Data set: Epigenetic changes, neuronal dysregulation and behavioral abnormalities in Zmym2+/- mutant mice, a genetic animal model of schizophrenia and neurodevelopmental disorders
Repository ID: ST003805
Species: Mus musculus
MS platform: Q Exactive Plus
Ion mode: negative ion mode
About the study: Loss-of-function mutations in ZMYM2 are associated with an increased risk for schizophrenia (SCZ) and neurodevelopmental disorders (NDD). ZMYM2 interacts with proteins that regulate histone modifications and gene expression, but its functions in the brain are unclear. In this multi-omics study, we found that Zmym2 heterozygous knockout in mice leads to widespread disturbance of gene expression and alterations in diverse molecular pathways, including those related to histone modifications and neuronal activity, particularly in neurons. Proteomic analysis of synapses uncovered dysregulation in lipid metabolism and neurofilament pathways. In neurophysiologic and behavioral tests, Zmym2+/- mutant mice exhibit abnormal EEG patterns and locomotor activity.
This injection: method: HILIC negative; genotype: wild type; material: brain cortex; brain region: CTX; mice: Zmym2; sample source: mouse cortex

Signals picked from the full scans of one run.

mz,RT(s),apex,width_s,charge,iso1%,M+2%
272.009,395,2.3e5,6,-,-,-
116.024,395,2.0e5,8,-,-,-
175.038,395,1.2e6,7,-,-,-
425.001,395,3.2e5,4,-,-,-
115.017,395,1.8e5,5,-,-,-
174.819,395,1.6e5,7,-,-,-
174.018,395,3.7e5,3,-,-,-
174.066,395,3.5e5,7,-,-,-
613.142,396,2.8e5,6,-,-,-
462.957,396,1.7e5,5,-,-,-
94.981,396,1.2e6,6,-,-,-
196.023,396,5.7e5,8,-,-,-
446.983,396,1.6e5,7,-,-,-
389.043,396,1.3e5,4,-,-,-
174.056,396,3.5e5,5,-,-,-
145.051,396,2.0e5,4,-,-,-
174.009,396,1.4e5,2,-,-,-
161.046,397,1.7e6,9,-,-,-
99.045,397,5.6e5,9,-,-,-
309.974,397,3.7e5,7,-,-,-
174.115,397,2.0e5,1,-,-,-
73.029,397,7.6e5,2,-,-,-
294.000,397,3.0e5,5,-,-,-
76.970,397,1.4e6,5,-,-,-
237.989,397,1.4e5,5,-,-,-
140.018,397,1.3e5,9,-,-,-
131.035,398,4.2e5,2,-,-,-
130.023,398,3.0e5,2,-,-,-
99.009,398,2.5e5,2,-,-,-
75.009,398,1.6e5,3,-,-,-
103.040,398,8.3e5,2,-,-,-
101.024,398,7.1e5,2,-,-,-
72.993,398,2.8e5,1,-,-,-
78.959,398,1.7e6,2,-,-,-
94.981,398,1.3e6,2,-,-,-
87.045,398,3.3e5,5,-,-,-
124.999,399,2.7e5,4,-,-,-
183.024,399,1.6e5,56,-,-,-
163.986,399,1.3e5,5,-,-,-
131.035,399,4.1e5,2,-,-,-
